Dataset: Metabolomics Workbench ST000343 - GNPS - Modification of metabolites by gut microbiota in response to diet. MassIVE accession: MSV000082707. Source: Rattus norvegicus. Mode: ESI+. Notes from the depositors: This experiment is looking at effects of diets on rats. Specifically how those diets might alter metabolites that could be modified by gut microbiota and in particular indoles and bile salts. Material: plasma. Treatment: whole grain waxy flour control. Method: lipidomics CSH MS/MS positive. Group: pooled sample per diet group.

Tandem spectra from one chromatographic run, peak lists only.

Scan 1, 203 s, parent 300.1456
mz_array: [59.030, 93.057, 93.089, 94.064, 106.065, 108.086, 108.978, 147.038, 178.009, 195.913, 208.048, 242.068, 261.768, 282.140]
intensity_array: [14.0, 8.8, 5.2, 11.2, 100.0, 18.0, 9.2, 11.0, 7.7, 6.3, 11.4, 15.6, 5.1, 10.7]

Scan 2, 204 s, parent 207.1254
mz_array: [53.037, 85.110, 122.079, 122.106, 138.826, 148.078, 196.160]
intensity_array: [43.8, 16.4, 100.0, 15.6, 18.5, 16.5, 21.3]

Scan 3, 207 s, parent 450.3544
mz_array: [47.992, 59.061, 60.059, 60.079, 72.020, 79.945, 110.047, 139.077, 197.163, 264.769, 277.125, 306.162, 331.993, 433.442]
intensity_array: [7.4, 73.6, 15.0, 100.0, 6.5, 6.5, 7.1, 17.6, 13.6, 7.1, 34.1, 7.1, 6.5, 7.1]

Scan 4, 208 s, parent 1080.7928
mz_array: [73.063, 85.100, 195.203, 223.147, 265.177, 311.285, 386.107, 443.288, 554.787, 1046.467, 1052.756, 1060.669, 1063.746, 1080.798]
intensity_array: [23.6, 21.0, 17.1, 15.1, 25.5, 15.6, 16.4, 15.7, 14.9, 11.3, 10.6, 17.3, 12.7, 100.0]

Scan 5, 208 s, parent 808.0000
mz_array: [81.877, 203.972, 263.993, 276.199, 402.227, 455.013, 511.547, 519.083, 520.130, 546.594, 546.741, 584.739, 645.002, 808.007]
intensity_array: [7.8, 6.2, 6.2, 10.6, 7.0, 6.7, 8.5, 6.2, 6.3, 12.3, 6.7, 6.6, 6.7, 100.0]

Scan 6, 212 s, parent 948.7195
mz_array: [89.061, 125.126, 133.085, 174.963, 175.100, 221.139, 341.331, 397.254, 494.844, 813.455, 864.488, 894.060, 931.669, 948.716]
intensity_array: [21.0, 27.2, 91.8, 32.9, 22.1, 47.2, 35.4, 20.9, 31.4, 52.6, 21.8, 24.2, 55.6, 100.0]

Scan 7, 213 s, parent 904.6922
mz_array: [45.031, 73.072, 85.106, 89.061, 97.095, 111.126, 133.080, 175.093, 175.127, 177.105, 321.187, 441.245, 594.144, 740.040]
intensity_array: [29.9, 43.2, 32.5, 100.0, 18.0, 33.4, 75.6, 76.4, 22.3, 45.9, 21.7, 33.0, 19.0, 25.2]

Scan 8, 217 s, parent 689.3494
mz_array: [69.045, 69.074, 69.099, 90.889, 162.029, 196.899, 357.076, 405.089, 407.776, 528.143, 621.316, 623.780, 626.010, 636.243]
intensity_array: [100.0, 16.7, 6.0, 3.8, 2.8, 4.3, 2.8, 3.4, 3.1, 4.2, 2.9, 3.7, 3.1, 10.5]

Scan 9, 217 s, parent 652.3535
mz_array: [73.029, 199.172, 223.040, 226.951, 335.173, 335.230, 493.841, 509.176, 514.616, 565.273, 565.694, 621.301, 622.310, 623.684]
intensity_array: [13.6, 7.5, 5.5, 8.4, 9.6, 9.2, 5.2, 28.8, 7.2, 8.5, 5.7, 100.0, 11.1, 6.1]

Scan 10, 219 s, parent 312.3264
mz_array: [41.037, 41.054, 44.049, 46.070, 57.071, 71.088, 72.046, 85.892, 95.017, 130.120, 156.204, 301.099, 309.044, 312.329]
intensity_array: [99.6, 16.9, 16.1, 35.2, 45.1, 35.2, 24.2, 18.2, 18.7, 36.9, 10.4, 19.5, 11.3, 100.0]

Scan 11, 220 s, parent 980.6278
mz_array: [117.097, 179.914, 201.872, 305.248, 354.837, 360.329, 517.266, 584.287, 643.288, 644.276, 667.691, 760.175, 906.473, 954.136]
intensity_array: [12.5, 9.0, 10.8, 8.3, 7.6, 11.3, 10.8, 9.3, 100.0, 11.0, 7.4, 12.4, 7.4, 17.6]

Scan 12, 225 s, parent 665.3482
mz_array: [45.046, 75.085, 87.040, 92.116, 172.949, 245.262, 289.077, 294.825, 295.162, 386.069, 459.177, 535.186, 575.924, 651.321]
intensity_array: [100.0, 6.2, 17.7, 6.8, 7.2, 5.8, 6.3, 7.1, 6.7, 7.2, 6.3, 5.8, 7.4, 6.3]
